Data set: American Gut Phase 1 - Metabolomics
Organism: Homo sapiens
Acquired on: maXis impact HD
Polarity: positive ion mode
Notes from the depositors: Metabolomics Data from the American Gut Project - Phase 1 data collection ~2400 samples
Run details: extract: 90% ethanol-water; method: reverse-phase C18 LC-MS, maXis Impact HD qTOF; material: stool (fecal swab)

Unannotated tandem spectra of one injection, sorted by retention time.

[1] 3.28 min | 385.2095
mz 102.022 h 16, mz 111.042 h 18, mz 133.087 h 24, mz 149.131 h 10, mz 167.088 h 17
mz 180.064 h 21, mz 212.920 h 12, mz 216.133 h 10, mz 223.015 h 14, mz 228.112 h 17
mz 245.070 h 12, mz 258.927 h 9, mz 260.182 h 22, mz 293.100 h 10, mz 319.052 h 11
mz 336.973 h 12, mz 341.100 h 13, mz 342.339 h 20, mz 361.224 h 13, mz 377.897 h 9
mz 383.187 h 14, mz 383.273 h 9, mz 385.213 h 100

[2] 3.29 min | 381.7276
mz 89.058 h 85, mz 104.081 h 16, mz 133.085 h 100, mz 138.873 h 16, mz 144.077 h 69
mz 166.090 h 100, mz 177.111 h 42, mz 199.124 h 12, mz 207.050 h 18, mz 210.117 h 61
mz 217.106 h 27, mz 232.127 h 20, mz 239.147 h 17, mz 243.152 h 12, mz 254.138 h 25
mz 256.943 h 13, mz 262.125 h 12, mz 276.154 h 14, mz 293.117 h 22, mz 319.183 h 12
mz 321.932 h 18, mz 348.996 h 15, mz 359.180 h 13, mz 360.969 h 13, mz 362.227 h 23
mz 362.719 h 12, mz 373.213 h 100, mz 373.731 h 17

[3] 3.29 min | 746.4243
mz 201.019 h 5, mz 270.806 h 4, mz 290.000 h 4, mz 306.981 h 8, mz 319.028 h 5
mz 354.957 h 4, mz 358.946 h 5, mz 361.168 h 6, mz 365.183 h 4, mz 455.253 h 4
mz 548.239 h 5, mz 555.230 h 4, mz 580.528 h 5, mz 586.796 h 4, mz 598.014 h 5
mz 600.719 h 6, mz 622.016 h 6, mz 630.074 h 4, mz 689.198 h 4, mz 702.329 h 6
mz 705.989 h 5, mz 716.043 h 8, mz 724.996 h 5, mz 726.661 h 4, mz 742.477 h 5
mz 743.193 h 4, mz 744.477 h 6, mz 746.420 h 100

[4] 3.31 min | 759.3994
mz 136.076 h 8, mz 151.079 h 8, mz 176.886 h 10, mz 187.086 h 9, mz 268.906 h 9
mz 328.838 h 8, mz 334.849 h 10, mz 377.137 h 8, mz 431.234 h 9, mz 439.057 h 8
mz 447.133 h 10, mz 497.073 h 9, mz 522.533 h 15, mz 571.085 h 9, mz 589.935 h 15
mz 590.947 h 10, mz 611.961 h 9, mz 640.270 h 9, mz 641.388 h 10, mz 656.668 h 12
mz 675.951 h 9, mz 681.653 h 9, mz 684.159 h 10, mz 701.391 h 30, mz 704.655 h 8
mz 744.135 h 10, mz 756.428 h 13, mz 759.395 h 100

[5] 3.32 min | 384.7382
mz 80.054 h 6, mz 87.043 h 13, mz 89.059 h 94, mz 91.072 h 9, mz 102.068 h 21
mz 111.073 h 12, mz 113.963 h 7, mz 117.089 h 7, mz 118.093 h 6, mz 124.081 h 19
mz 133.086 h 100, mz 142.092 h 14, mz 146.088 h 8, mz 155.099 h 52, mz 157.088 h 5
mz 158.107 h 6, mz 168.106 h 5, mz 171.031 h 6, mz 177.112 h 35, mz 197.093 h 5
mz 199.126 h 32, mz 201.021 h 7, mz 221.142 h 10, mz 224.142 h 5, mz 243.148 h 8
mz 265.080 h 7, mz 283.101 h 11, mz 334.103 h 7

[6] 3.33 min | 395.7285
mz 89.059 h 54, mz 91.062 h 7, mz 123.079 h 7, mz 131.082 h 9, mz 133.083 h 80
mz 144.077 h 100, mz 149.012 h 7, mz 166.088 h 29, mz 175.095 h 10, mz 176.906 h 7
mz 177.111 h 41, mz 178.114 h 9, mz 179.115 h 7, mz 180.960 h 9, mz 188.102 h 18
mz 210.116 h 34, mz 221.135 h 35, mz 232.126 h 8, mz 232.918 h 8, mz 243.153 h 8
mz 249.103 h 12, mz 358.889 h 9, mz 360.355 h 8, mz 363.229 h 9, mz 373.038 h 8
mz 376.014 h 10, mz 384.733 h 9, mz 385.245 h 10

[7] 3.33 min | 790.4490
mz 175.113 h 3, mz 177.115 h 5, mz 251.184 h 3, mz 280.165 h 4, mz 296.076 h 3
mz 297.084 h 3, mz 310.929 h 4, mz 318.922 h 4, mz 362.035 h 4, mz 415.038 h 3
mz 427.026 h 3, mz 427.120 h 3, mz 465.230 h 3, mz 498.566 h 4, mz 523.391 h 4
mz 535.832 h 3, mz 558.859 h 4, mz 579.976 h 3, mz 586.357 h 7, mz 607.992 h 3
mz 622.027 h 4, mz 687.137 h 4, mz 707.896 h 3, mz 747.969 h 5, mz 755.859 h 3
mz 759.849 h 3, mz 786.818 h 3, mz 790.446 h 100

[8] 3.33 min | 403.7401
mz 88.047 h 11, mz 89.059 h 100, mz 102.068 h 11, mz 113.058 h 12, mz 133.087 h 82
mz 151.060 h 10, mz 160.076 h 12, mz 166.090 h 58, mz 172.106 h 10, mz 177.111 h 50
mz 188.082 h 12, mz 188.103 h 100, mz 199.131 h 10, mz 210.113 h 47, mz 221.138 h 26
mz 232.130 h 26, mz 232.295 h 12, mz 243.151 h 12, mz 254.143 h 28, mz 297.169 h 10
mz 321.136 h 9, mz 373.715 h 11, mz 384.738 h 15, mz 388.231 h 13, mz 392.744 h 19
mz 395.226 h 91, mz 395.723 h 38, mz 396.231 h 13

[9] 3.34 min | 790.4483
mz 155.066 h 6, mz 219.143 h 7, mz 315.091 h 5, mz 329.798 h 5, mz 334.928 h 6
mz 361.151 h 5, mz 382.808 h 5, mz 395.032 h 6, mz 395.074 h 8, mz 435.971 h 6
mz 455.110 h 9, mz 519.027 h 7, mz 548.934 h 6, mz 587.174 h 8, mz 600.009 h 8
mz 610.585 h 6, mz 613.245 h 5, mz 619.152 h 7, mz 620.570 h 6, mz 637.971 h 6
mz 655.923 h 8, mz 696.859 h 6, mz 729.961 h 10, mz 736.435 h 5, mz 747.939 h 6
mz 751.089 h 5, mz 788.370 h 10, mz 790.448 h 100

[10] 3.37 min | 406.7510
mz 80.054 h 20, mz 87.043 h 10, mz 89.058 h 93, mz 102.074 h 8, mz 124.081 h 26
mz 131.071 h 9, mz 133.085 h 100, mz 142.090 h 6, mz 146.094 h 6, mz 147.095 h 6
mz 155.096 h 25, mz 177.111 h 49, mz 178.111 h 7, mz 185.004 h 7, mz 187.131 h 5
mz 190.131 h 11, mz 195.123 h 6, mz 199.127 h 10, mz 213.043 h 5, mz 221.140 h 16
mz 265.165 h 6, mz 320.166 h 6, mz 327.243 h 5, mz 331.967 h 8, mz 337.201 h 7
mz 364.835 h 5, mz 369.118 h 5, mz 405.138 h 5

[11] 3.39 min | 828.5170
mz 89.061 h 23, mz 133.088 h 47, mz 134.092 h 14, mz 167.102 h 16, mz 177.108 h 34
mz 222.117 h 14, mz 323.101 h 17, mz 336.980 h 12, mz 349.216 h 14, mz 415.057 h 16
mz 539.520 h 14, mz 564.678 h 19, mz 584.952 h 16, mz 586.241 h 12, mz 623.042 h 15
mz 630.189 h 14, mz 639.508 h 12, mz 669.202 h 15, mz 687.285 h 16, mz 721.900 h 19
mz 745.450 h 13, mz 811.480 h 17, mz 811.523 h 14, mz 812.490 h 21, mz 824.348 h 16
mz 825.410 h 18, mz 826.427 h 14, mz 828.523 h 100

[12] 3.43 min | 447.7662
mz 80.948 h 10, mz 87.048 h 14, mz 89.061 h 41, mz 102.066 h 14, mz 133.085 h 100
mz 166.092 h 14, mz 168.110 h 14, mz 177.114 h 76, mz 188.105 h 53, mz 197.113 h 14
mz 210.120 h 28, mz 221.138 h 14, mz 227.109 h 11, mz 232.122 h 14, mz 234.073 h 13
mz 239.151 h 13, mz 243.155 h 16, mz 254.154 h 23, mz 283.938 h 15, mz 302.160 h 11
mz 306.110 h 12, mz 309.185 h 15, mz 351.039 h 12, mz 428.253 h 19, mz 436.777 h 14
mz 437.278 h 12, mz 439.253 h 97, mz 439.754 h 46

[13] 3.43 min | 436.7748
mz 80.053 h 17, mz 87.042 h 9, mz 89.058 h 100, mz 103.040 h 10, mz 117.093 h 10
mz 124.078 h 18, mz 131.070 h 13, mz 133.084 h 82, mz 144.078 h 19, mz 155.032 h 12
mz 155.100 h 17, mz 166.073 h 10, mz 166.093 h 38, mz 175.096 h 31, mz 177.112 h 52
mz 199.124 h 36, mz 210.116 h 22, mz 221.138 h 43, mz 232.124 h 10, mz 237.037 h 9
mz 270.888 h 11, mz 274.180 h 11, mz 353.212 h 9, mz 375.175 h 9, mz 384.222 h 10
mz 394.397 h 10, mz 428.265 h 14, mz 435.200 h 9

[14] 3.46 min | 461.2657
mz 80.051 h 10, mz 89.060 h 100, mz 102.064 h 9, mz 133.084 h 45, mz 134.068 h 7
mz 142.087 h 6, mz 144.077 h 20, mz 145.083 h 7, mz 166.089 h 39, mz 177.112 h 45
mz 187.088 h 6, mz 188.104 h 15, mz 210.115 h 20, mz 221.137 h 12, mz 232.133 h 8
mz 254.110 h 7, mz 261.136 h 6, mz 285.037 h 7, mz 287.168 h 7, mz 310.991 h 6
mz 320.182 h 8, mz 357.195 h 10, mz 397.245 h 7, mz 448.758 h 7, mz 450.780 h 14
mz 458.215 h 7, mz 458.800 h 7, mz 461.263 h 12

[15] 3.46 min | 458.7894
mz 87.046 h 8, mz 89.059 h 48, mz 90.061 h 16, mz 124.082 h 9, mz 133.086 h 100
mz 134.087 h 14, mz 151.094 h 8, mz 155.097 h 7, mz 166.089 h 17, mz 168.108 h 9
mz 177.114 h 48, mz 199.125 h 7, mz 210.116 h 9, mz 221.138 h 22, mz 232.122 h 23
mz 235.126 h 11, mz 243.149 h 20, mz 283.165 h 12, mz 300.984 h 7, mz 329.835 h 7
mz 341.037 h 8, mz 368.122 h 10, mz 380.134 h 7, mz 415.273 h 10, mz 428.769 h 11
mz 450.274 h 14, mz 457.194 h 9, mz 457.236 h 67

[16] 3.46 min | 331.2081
mz 80.946 h 2, mz 89.058 h 2, mz 144.076 h 5, mz 154.942 h 2, mz 163.909 h 2
mz 175.109 h 2, mz 199.013 h 2, mz 224.896 h 3, mz 230.089 h 1, mz 260.968 h 3
mz 261.123 h 2, mz 264.102 h 1, mz 271.118 h 2, mz 281.076 h 2, mz 285.096 h 3
mz 300.264 h 2, mz 306.889 h 2, mz 311.098 h 2, mz 329.139 h 2, mz 329.200 h 18
mz 331.209 h 100

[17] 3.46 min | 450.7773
mz 80.052 h 21, mz 87.042 h 22, mz 89.059 h 92, mz 91.064 h 8, mz 102.066 h 14
mz 103.037 h 8, mz 103.073 h 6, mz 117.089 h 8, mz 124.078 h 14, mz 128.987 h 7
mz 133.048 h 9, mz 133.085 h 100, mz 146.097 h 11, mz 155.099 h 16, mz 164.105 h 10
mz 166.099 h 8, mz 177.113 h 71, mz 181.059 h 7, mz 187.111 h 7, mz 193.053 h 7
mz 199.124 h 11, mz 221.140 h 15, mz 243.147 h 7, mz 254.142 h 11, mz 265.166 h 10
mz 328.130 h 8, mz 385.986 h 7, mz 415.203 h 9

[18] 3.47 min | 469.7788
mz 89.058 h 96, mz 102.066 h 9, mz 111.070 h 10, mz 124.079 h 22, mz 131.074 h 11
mz 133.085 h 100, mz 144.076 h 14, mz 166.089 h 47, mz 169.065 h 9, mz 177.114 h 45
mz 188.102 h 54, mz 210.113 h 18, mz 254.146 h 21, mz 255.149 h 22, mz 265.176 h 11
mz 276.156 h 22, mz 310.196 h 9, mz 347.230 h 11, mz 391.198 h 18, mz 409.992 h 10
mz 417.238 h 12, mz 417.669 h 11, mz 439.269 h 9, mz 450.280 h 16, mz 459.285 h 13
mz 461.266 h 77, mz 461.765 h 45, mz 469.777 h 29

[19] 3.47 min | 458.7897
mz 89.058 h 82, mz 90.063 h 8, mz 102.068 h 11, mz 107.070 h 13, mz 124.077 h 11
mz 133.086 h 100, mz 144.078 h 26, mz 159.097 h 8, mz 161.102 h 11, mz 166.086 h 24
mz 175.097 h 16, mz 177.111 h 30, mz 188.097 h 9, mz 199.099 h 10, mz 210.100 h 9
mz 210.122 h 8, mz 221.139 h 32, mz 237.112 h 10, mz 243.155 h 18, mz 254.132 h 8
mz 265.170 h 9, mz 310.202 h 15, mz 340.869 h 8, mz 390.683 h 9, mz 450.778 h 16
mz 456.339 h 11, mz 457.235 h 74, mz 458.783 h 10

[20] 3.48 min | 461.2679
mz 89.059 h 79, mz 133.086 h 100, mz 134.091 h 11, mz 155.099 h 12, mz 164.116 h 7
mz 166.091 h 31, mz 167.055 h 7, mz 168.095 h 9, mz 175.098 h 7, mz 177.109 h 23
mz 188.105 h 16, mz 190.844 h 7, mz 196.134 h 11, mz 199.124 h 13, mz 207.063 h 10
mz 210.115 h 18, mz 221.132 h 14, mz 239.147 h 7, mz 243.121 h 11, mz 272.058 h 8
mz 397.242 h 8, mz 408.974 h 8, mz 437.227 h 10, mz 439.261 h 7, mz 440.148 h 9
mz 453.534 h 7, mz 458.990 h 7, mz 459.276 h 8

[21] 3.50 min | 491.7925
mz 89.059 h 100, mz 99.077 h 10, mz 101.061 h 10, mz 102.066 h 15, mz 133.084 h 53
mz 134.088 h 26, mz 144.077 h 16, mz 147.076 h 10, mz 166.089 h 68, mz 177.113 h 60
mz 188.101 h 38, mz 199.125 h 21, mz 210.115 h 25, mz 221.140 h 23, mz 232.131 h 19
mz 242.917 h 12, mz 254.142 h 30, mz 265.167 h 19, mz 428.274 h 17, mz 441.770 h 12
mz 442.683 h 10, mz 472.287 h 24, mz 472.796 h 15, mz 480.801 h 11, mz 483.279 h 68
mz 483.783 h 41, mz 484.284 h 39, mz 491.796 h 34

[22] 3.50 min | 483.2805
mz 80.054 h 15, mz 89.058 h 52, mz 124.079 h 6, mz 133.085 h 100, mz 134.091 h 11
mz 166.089 h 36, mz 167.057 h 6, mz 170.063 h 6, mz 177.110 h 50, mz 188.106 h 36
mz 210.092 h 7, mz 210.116 h 9, mz 221.139 h 28, mz 230.143 h 6, mz 253.155 h 6
mz 254.148 h 6, mz 275.006 h 6, mz 276.160 h 6, mz 286.081 h 6, mz 312.196 h 6
mz 350.909 h 6, mz 371.250 h 8, mz 375.220 h 6, mz 388.258 h 6, mz 466.020 h 6
mz 472.790 h 10, mz 480.240 h 6, mz 481.263 h 6

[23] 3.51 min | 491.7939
mz 89.058 h 100, mz 133.086 h 49, mz 144.078 h 30, mz 166.089 h 31, mz 177.112 h 27
mz 178.112 h 11, mz 188.101 h 39, mz 189.043 h 10, mz 193.052 h 28, mz 210.118 h 55
mz 221.137 h 20, mz 232.125 h 40, mz 254.142 h 49, mz 276.158 h 11, mz 295.695 h 12
mz 298.173 h 16, mz 340.241 h 10, mz 372.652 h 10, mz 428.261 h 10, mz 469.250 h 24
mz 472.284 h 20, mz 480.819 h 15, mz 483.277 h 65, mz 483.782 h 46, mz 484.274 h 16
mz 484.762 h 11, mz 490.208 h 11, mz 490.245 h 20

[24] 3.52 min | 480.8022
mz 89.059 h 100, mz 90.066 h 9, mz 133.085 h 72, mz 144.075 h 22, mz 155.098 h 11
mz 156.978 h 6, mz 163.025 h 7, mz 177.113 h 43, mz 178.110 h 7, mz 188.101 h 17
mz 207.131 h 12, mz 210.119 h 20, mz 214.125 h 8, mz 221.135 h 26, mz 243.150 h 17
mz 244.158 h 8, mz 276.156 h 6, mz 280.036 h 12, mz 295.164 h 7, mz 298.178 h 9
mz 309.206 h 7, mz 377.192 h 7, mz 381.070 h 7, mz 439.155 h 7, mz 439.262 h 8
mz 447.237 h 7, mz 458.015 h 7, mz 479.227 h 7

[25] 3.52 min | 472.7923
mz 89.060 h 98, mz 90.063 h 16, mz 102.067 h 22, mz 113.059 h 8, mz 117.090 h 9
mz 124.080 h 12, mz 129.050 h 9, mz 133.034 h 11, mz 133.085 h 100, mz 149.027 h 9
mz 155.101 h 27, mz 164.113 h 10, mz 168.108 h 16, mz 175.106 h 9, mz 177.110 h 56
mz 178.090 h 10, mz 193.050 h 10, mz 199.126 h 38, mz 210.097 h 9, mz 213.006 h 9
mz 221.139 h 33, mz 221.178 h 9, mz 229.985 h 9, mz 276.155 h 10, mz 283.186 h 11
mz 345.134 h 11, mz 430.998 h 9, mz 462.138 h 10

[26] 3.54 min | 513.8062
mz 87.042 h 14, mz 89.059 h 66, mz 132.073 h 10, mz 133.085 h 69, mz 144.075 h 18
mz 166.091 h 50, mz 177.112 h 61, mz 188.104 h 67, mz 190.120 h 10, mz 210.117 h 32
mz 221.141 h 59, mz 232.129 h 54, mz 254.141 h 32, mz 265.165 h 12, mz 276.152 h 13
mz 298.171 h 14, mz 320.187 h 17, mz 342.194 h 18, mz 365.211 h 10, mz 437.231 h 10
mz 473.288 h 10, mz 481.305 h 10, mz 503.323 h 20, mz 505.293 h 100, mz 505.795 h 66
mz 506.306 h 31, mz 511.837 h 15, mz 513.807 h 41

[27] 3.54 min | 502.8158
mz 89.058 h 80, mz 90.064 h 8, mz 133.087 h 100, mz 144.070 h 8, mz 155.096 h 20
mz 177.111 h 38, mz 178.117 h 10, mz 188.106 h 24, mz 199.126 h 16, mz 201.112 h 8
mz 210.111 h 12, mz 221.134 h 18, mz 222.156 h 12, mz 223.154 h 8, mz 232.120 h 8
mz 241.115 h 9, mz 243.151 h 18, mz 309.189 h 13, mz 347.230 h 9, mz 375.199 h 11
mz 390.414 h 9, mz 398.242 h 8, mz 453.715 h 8, mz 459.000 h 8, mz 494.297 h 15
mz 494.775 h 9, mz 500.179 h 8, mz 501.266 h 20

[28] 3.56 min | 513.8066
mz 89.059 h 100, mz 131.070 h 11, mz 133.085 h 88, mz 134.089 h 23, mz 144.076 h 24
mz 155.099 h 15, mz 166.089 h 26, mz 177.118 h 23, mz 188.106 h 21, mz 199.124 h 17
mz 210.119 h 54, mz 221.137 h 30, mz 232.127 h 34, mz 243.155 h 16, mz 251.074 h 13
mz 254.142 h 23, mz 276.154 h 16, mz 298.675 h 20, mz 321.194 h 11, mz 337.169 h 12
mz 502.814 h 13, mz 503.327 h 11, mz 505.292 h 76, mz 505.794 h 44, mz 506.292 h 20
mz 511.167 h 19, mz 512.161 h 14, mz 513.800 h 60

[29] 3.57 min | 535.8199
mz 89.059 h 70, mz 113.059 h 14, mz 133.089 h 55, mz 144.079 h 20, mz 155.102 h 27
mz 166.085 h 25, mz 177.112 h 68, mz 188.099 h 20, mz 193.047 h 27, mz 210.095 h 18
mz 210.121 h 24, mz 221.143 h 19, mz 232.130 h 22, mz 251.006 h 13, mz 254.139 h 18
mz 298.169 h 14, mz 342.204 h 13, mz 353.211 h 14, mz 361.173 h 16, mz 394.823 h 16
mz 505.288 h 15, mz 519.243 h 18, mz 525.321 h 20, mz 527.310 h 100, mz 527.810 h 50
mz 529.314 h 17, mz 533.247 h 14, mz 535.815 h 58

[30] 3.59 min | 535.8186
mz 89.058 h 73, mz 102.067 h 15, mz 133.084 h 72, mz 144.079 h 48, mz 166.089 h 19
mz 177.112 h 49, mz 188.107 h 30, mz 193.044 h 12, mz 210.117 h 51, mz 221.138 h 35
mz 232.129 h 25, mz 237.073 h 24, mz 243.157 h 11, mz 254.146 h 30, mz 276.154 h 22
mz 363.245 h 12, mz 457.003 h 14, mz 516.808 h 14, mz 519.240 h 22, mz 520.252 h 12
mz 524.825 h 23, mz 525.328 h 37, mz 527.308 h 100, mz 527.806 h 64, mz 528.308 h 11
mz 528.816 h 11, mz 533.337 h 30, mz 535.813 h 92

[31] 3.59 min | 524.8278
mz 80.055 h 7, mz 89.058 h 84, mz 102.067 h 6, mz 131.064 h 9, mz 133.085 h 100
mz 166.090 h 21, mz 177.111 h 36, mz 188.100 h 11, mz 199.124 h 12, mz 210.114 h 11
mz 219.109 h 6, mz 219.124 h 6, mz 221.141 h 38, mz 222.146 h 14, mz 232.131 h 32
mz 243.127 h 13, mz 243.164 h 8, mz 252.164 h 7, mz 265.169 h 6, mz 267.095 h 7
mz 267.193 h 7, mz 283.186 h 11, mz 298.166 h 6, mz 327.196 h 8, mz 499.654 h 7
mz 516.319 h 7, mz 516.822 h 10, mz 523.277 h 30

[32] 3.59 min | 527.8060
mz 89.058 h 92, mz 117.088 h 13, mz 132.070 h 8, mz 133.086 h 100, mz 144.078 h 23
mz 145.081 h 7, mz 155.098 h 15, mz 166.089 h 33, mz 168.105 h 8, mz 177.114 h 66
mz 188.104 h 50, mz 208.133 h 9, mz 210.121 h 41, mz 221.137 h 24, mz 252.159 h 10
mz 254.137 h 8, mz 287.190 h 9, mz 309.187 h 7, mz 391.076 h 8, mz 419.229 h 7
mz 482.124 h 8, mz 502.270 h 8, mz 514.202 h 9, mz 516.327 h 10, mz 516.799 h 8
mz 524.844 h 13, mz 525.285 h 12, mz 527.800 h 20

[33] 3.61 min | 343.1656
mz 80.945 h 9, mz 107.088 h 9, mz 133.093 h 7, mz 166.944 h 7, mz 176.006 h 5
mz 177.102 h 6, mz 194.942 h 9, mz 198.011 h 8, mz 237.075 h 5, mz 246.110 h 6
mz 247.164 h 7, mz 248.930 h 9, mz 265.076 h 7, mz 269.136 h 8, mz 272.989 h 5
mz 279.066 h 6, mz 285.109 h 5, mz 286.124 h 6, mz 315.166 h 6, mz 341.180 h 4
mz 343.168 h 100

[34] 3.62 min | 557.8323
mz 89.058 h 63, mz 102.068 h 11, mz 133.085 h 38, mz 134.089 h 10, mz 136.977 h 9
mz 144.074 h 21, mz 166.091 h 27, mz 177.112 h 54, mz 178.113 h 9, mz 179.123 h 13
mz 188.105 h 30, mz 199.125 h 11, mz 210.118 h 36, mz 232.135 h 16, mz 254.142 h 9
mz 276.163 h 16, mz 298.163 h 9, mz 512.248 h 9, mz 527.329 h 11, mz 546.837 h 25
mz 547.837 h 10, mz 549.318 h 100, mz 549.821 h 50, mz 550.312 h 13, mz 555.191 h 10
mz 555.350 h 15, mz 555.869 h 15, mz 557.831 h 82

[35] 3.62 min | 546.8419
mz 89.059 h 100, mz 90.063 h 14, mz 102.066 h 13, mz 110.935 h 10, mz 133.086 h 92
mz 155.099 h 30, mz 166.090 h 38, mz 175.107 h 11, mz 177.112 h 43, mz 188.104 h 54
mz 199.091 h 10, mz 210.116 h 31, mz 219.118 h 9, mz 221.137 h 35, mz 232.125 h 10
mz 232.205 h 12, mz 252.170 h 13, mz 254.148 h 28, mz 265.165 h 25, mz 276.157 h 12
mz 292.130 h 10, mz 309.214 h 10, mz 419.239 h 10, mz 441.272 h 9, mz 503.572 h 9
mz 538.323 h 12, mz 538.836 h 14, mz 545.288 h 40

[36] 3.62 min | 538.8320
mz 80.050 h 6, mz 87.043 h 17, mz 89.058 h 95, mz 102.067 h 22, mz 103.040 h 10
mz 111.077 h 8, mz 117.095 h 6, mz 131.069 h 6, mz 133.084 h 84, mz 146.094 h 15
mz 155.098 h 31, mz 164.102 h 17, mz 177.113 h 100, mz 193.046 h 7, mz 199.087 h 7
mz 199.125 h 20, mz 214.989 h 7, mz 221.137 h 29, mz 236.997 h 6, mz 239.144 h 8
mz 240.008 h 6, mz 243.149 h 22, mz 265.162 h 8, mz 283.179 h 6, mz 309.192 h 15
mz 512.979 h 8, mz 527.813 h 12, mz 535.855 h 6

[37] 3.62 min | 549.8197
mz 89.059 h 61, mz 124.081 h 25, mz 133.085 h 100, mz 142.090 h 8, mz 144.079 h 6
mz 156.016 h 6, mz 166.089 h 10, mz 177.110 h 24, mz 178.116 h 11, mz 188.104 h 18
mz 189.104 h 6, mz 193.051 h 9, mz 199.122 h 8, mz 200.130 h 6, mz 210.115 h 36
mz 221.138 h 13, mz 232.127 h 26, mz 233.128 h 6, mz 243.151 h 21, mz 265.164 h 13
mz 284.187 h 6, mz 298.168 h 6, mz 342.196 h 7, mz 347.183 h 7, mz 349.049 h 6
mz 395.225 h 6, mz 397.239 h 7, mz 538.330 h 8

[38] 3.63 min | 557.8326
mz 89.060 h 63, mz 117.093 h 14, mz 133.085 h 100, mz 144.075 h 19, mz 177.111 h 44
mz 188.099 h 13, mz 210.117 h 50, mz 232.128 h 27, mz 240.125 h 10, mz 243.153 h 11
mz 254.143 h 36, mz 276.158 h 34, mz 283.176 h 9, mz 298.170 h 30, mz 394.231 h 9
mz 408.238 h 9, mz 436.384 h 9, mz 452.749 h 10, mz 546.848 h 39, mz 547.337 h 30
mz 548.030 h 8, mz 549.320 h 78, mz 549.820 h 70, mz 550.326 h 18, mz 550.830 h 9
mz 555.201 h 14, mz 555.346 h 10, mz 557.831 h 87

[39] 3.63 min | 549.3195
mz 89.057 h 84, mz 117.090 h 15, mz 124.080 h 29, mz 125.886 h 12, mz 133.083 h 100
mz 144.075 h 38, mz 149.022 h 12, mz 155.098 h 11, mz 159.079 h 10, mz 166.090 h 34
mz 177.112 h 51, mz 186.116 h 9, mz 188.103 h 64, mz 199.126 h 17, mz 210.117 h 35
mz 221.139 h 27, mz 232.132 h 19, mz 239.151 h 16, mz 254.140 h 12, mz 317.150 h 12
mz 433.291 h 10, mz 455.433 h 12, mz 476.098 h 10, mz 481.159 h 11, mz 524.281 h 11
mz 528.303 h 10, mz 538.847 h 10, mz 549.321 h 31

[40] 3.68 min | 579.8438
mz 80.056 h 13, mz 89.059 h 87, mz 117.089 h 12, mz 124.080 h 22, mz 133.084 h 100
mz 155.099 h 47, mz 166.089 h 16, mz 175.092 h 9, mz 177.112 h 57, mz 178.119 h 12
mz 190.122 h 10, mz 195.091 h 10, mz 210.116 h 22, mz 221.140 h 47, mz 222.142 h 15
mz 239.116 h 9, mz 265.169 h 30, mz 315.136 h 9, mz 326.223 h 9, mz 349.215 h 9
mz 394.770 h 10, mz 513.216 h 9, mz 527.300 h 11, mz 561.344 h 19, mz 568.876 h 10
mz 571.336 h 32, mz 571.839 h 51, mz 579.848 h 50

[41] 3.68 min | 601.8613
mz 89.058 h 71, mz 133.087 h 47, mz 144.074 h 14, mz 146.097 h 9, mz 177.107 h 12
mz 210.113 h 11, mz 221.134 h 14, mz 232.130 h 24, mz 240.102 h 9, mz 265.161 h 24
mz 266.172 h 12, mz 269.943 h 10, mz 295.697 h 9, mz 339.217 h 10, mz 364.215 h 16
mz 371.218 h 9, mz 414.130 h 10, mz 501.241 h 9, mz 527.306 h 9, mz 590.870 h 15
mz 591.301 h 9, mz 591.367 h 23, mz 591.870 h 11, mz 593.347 h 55, mz 593.841 h 29
mz 594.342 h 22, mz 599.388 h 16, mz 601.862 h 100

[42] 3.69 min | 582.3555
mz 87.042 h 18, mz 89.059 h 100, mz 102.067 h 14, mz 124.078 h 7, mz 131.069 h 15
mz 133.086 h 95, mz 134.091 h 7, mz 146.093 h 7, mz 155.101 h 14, mz 161.116 h 7
mz 177.114 h 47, mz 178.116 h 9, mz 199.128 h 16, mz 210.113 h 7, mz 221.138 h 51
mz 243.151 h 46, mz 265.164 h 25, mz 283.178 h 7, mz 325.127 h 6, mz 441.275 h 8
mz 474.777 h 6, mz 529.330 h 7, mz 571.325 h 14, mz 572.341 h 6, mz 579.816 h 15
mz 579.859 h 12, mz 580.296 h 7, mz 580.341 h 11

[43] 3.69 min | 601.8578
mz 89.058 h 37, mz 124.082 h 10, mz 133.086 h 81, mz 143.119 h 9, mz 155.069 h 12
mz 177.108 h 35, mz 188.104 h 18, mz 210.115 h 19, mz 218.122 h 10, mz 221.142 h 22
mz 243.147 h 13, mz 254.157 h 16, mz 320.166 h 9, mz 339.103 h 14, mz 386.734 h 9
mz 538.323 h 11, mz 551.323 h 9, mz 569.340 h 9, mz 590.874 h 14, mz 591.368 h 15
mz 591.411 h 12, mz 593.338 h 40, mz 593.847 h 47, mz 594.348 h 16, mz 599.228 h 10
mz 599.381 h 38, mz 599.880 h 21, mz 601.864 h 100

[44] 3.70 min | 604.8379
mz 89.061 h 24, mz 133.086 h 26, mz 134.072 h 5, mz 166.088 h 8, mz 177.113 h 18
mz 180.103 h 5, mz 188.101 h 7, mz 193.049 h 19, mz 209.115 h 5, mz 235.151 h 6
mz 240.116 h 5, mz 276.157 h 10, mz 295.163 h 5, mz 307.179 h 5, mz 397.171 h 5
mz 495.545 h 5, mz 539.823 h 5, mz 551.670 h 7, mz 577.656 h 5, mz 593.343 h 15
mz 593.847 h 7, mz 594.357 h 9, mz 601.857 h 35, mz 601.908 h 7, mz 602.284 h 8
mz 602.362 h 23, mz 602.864 h 17, mz 604.840 h 100

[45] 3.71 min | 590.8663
mz 89.060 h 54, mz 124.083 h 12, mz 130.071 h 12, mz 133.084 h 100, mz 146.094 h 21
mz 169.086 h 10, mz 176.101 h 11, mz 177.112 h 32, mz 188.104 h 24, mz 189.039 h 13
mz 189.100 h 10, mz 219.124 h 11, mz 221.133 h 23, mz 232.132 h 10, mz 243.152 h 20
mz 259.125 h 11, mz 265.123 h 15, mz 265.164 h 24, mz 266.170 h 12, mz 281.176 h 15
mz 287.178 h 29, mz 343.070 h 14, mz 376.112 h 10, mz 402.008 h 12, mz 441.259 h 12
mz 589.014 h 11, mz 589.328 h 13, mz 590.867 h 17

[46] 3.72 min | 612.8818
mz 87.048 h 12, mz 89.060 h 45, mz 107.068 h 10, mz 117.081 h 9, mz 133.085 h 100
mz 144.074 h 9, mz 155.100 h 15, mz 166.090 h 28, mz 177.112 h 53, mz 187.088 h 9
mz 188.104 h 16, mz 210.119 h 11, mz 221.135 h 21, mz 230.152 h 11, mz 243.153 h 22
mz 263.154 h 11, mz 265.161 h 19, mz 294.683 h 8, mz 320.186 h 8, mz 344.169 h 8
mz 345.165 h 10, mz 441.270 h 15, mz 468.246 h 13, mz 568.851 h 20, mz 582.321 h 8
mz 594.327 h 8, mz 611.329 h 69, mz 612.886 h 10

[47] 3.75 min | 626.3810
mz 89.058 h 6, mz 117.091 h 2, mz 124.081 h 2, mz 133.084 h 11, mz 155.099 h 5
mz 177.111 h 5, mz 199.129 h 3, mz 221.137 h 3, mz 243.154 h 3, mz 245.935 h 4
mz 247.935 h 5, mz 265.165 h 3, mz 267.940 h 2, mz 289.945 h 2, mz 290.933 h 3
mz 309.186 h 2, mz 373.959 h 2, mz 394.974 h 2, mz 478.993 h 2, mz 541.005 h 5
mz 559.018 h 3, mz 615.357 h 2, mz 622.035 h 6, mz 623.033 h 100, mz 623.875 h 4
mz 623.954 h 2, mz 624.035 h 29, mz 624.379 h 4

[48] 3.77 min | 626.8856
mz 87.047 h 8, mz 89.059 h 27, mz 125.988 h 8, mz 133.087 h 36, mz 182.971 h 10
mz 199.128 h 18, mz 208.915 h 8, mz 221.139 h 27, mz 246.929 h 24, mz 247.934 h 18
mz 252.926 h 8, mz 264.931 h 13, mz 269.941 h 12, mz 288.932 h 10, mz 289.944 h 16
mz 290.937 h 10, mz 332.958 h 9, mz 374.959 h 8, mz 393.973 h 15, mz 414.978 h 9
mz 541.030 h 8, mz 542.016 h 9, mz 623.031 h 84, mz 623.865 h 13, mz 624.031 h 100
mz 624.386 h 14, mz 625.032 h 16, mz 625.364 h 14

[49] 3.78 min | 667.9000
mz 87.042 h 16, mz 89.059 h 54, mz 102.069 h 20, mz 131.071 h 20, mz 133.085 h 98
mz 144.078 h 21, mz 145.082 h 22, mz 166.088 h 13, mz 177.113 h 29, mz 193.048 h 13
mz 221.141 h 15, mz 237.075 h 16, mz 263.047 h 13, mz 276.164 h 13, mz 287.180 h 18
mz 309.187 h 15, mz 342.191 h 13, mz 408.233 h 13, mz 416.268 h 13, mz 507.301 h 18
mz 540.024 h 13, mz 602.038 h 24, mz 657.443 h 14, mz 659.393 h 45, mz 659.887 h 31
mz 665.427 h 24, mz 665.925 h 23, mz 667.899 h 100

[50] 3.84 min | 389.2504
mz 133.085 h 2, mz 133.968 h 2, mz 144.026 h 2, mz 145.095 h 2, mz 185.024 h 1
mz 211.150 h 2, mz 211.202 h 2, mz 227.069 h 1, mz 230.085 h 2, mz 243.024 h 2
mz 244.995 h 2, mz 245.020 h 2, mz 265.151 h 1, mz 274.978 h 1, mz 297.181 h 2
mz 307.067 h 3, mz 319.090 h 2, mz 349.097 h 2, mz 355.953 h 2, mz 358.798 h 2
mz 364.965 h 1, mz 367.056 h 2, mz 369.126 h 1, mz 376.997 h 3, mz 387.153 h 2
mz 387.197 h 1, mz 387.237 h 11, mz 389.251 h 100

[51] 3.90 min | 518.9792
mz 89.058 h 36, mz 102.068 h 18, mz 124.080 h 10, mz 131.069 h 9, mz 133.086 h 100
mz 166.091 h 9, mz 168.089 h 10, mz 168.107 h 11, mz 175.102 h 9, mz 177.116 h 35
mz 188.109 h 17, mz 191.092 h 10, mz 199.134 h 15, mz 219.123 h 10, mz 221.134 h 10
mz 235.801 h 13, mz 276.158 h 15, mz 309.183 h 12, mz 314.139 h 9, mz 327.974 h 12
mz 358.884 h 12, mz 466.986 h 12, mz 471.183 h 11, mz 479.954 h 10, mz 481.268 h 12
mz 499.303 h 11, mz 504.614 h 18, mz 505.803 h 13
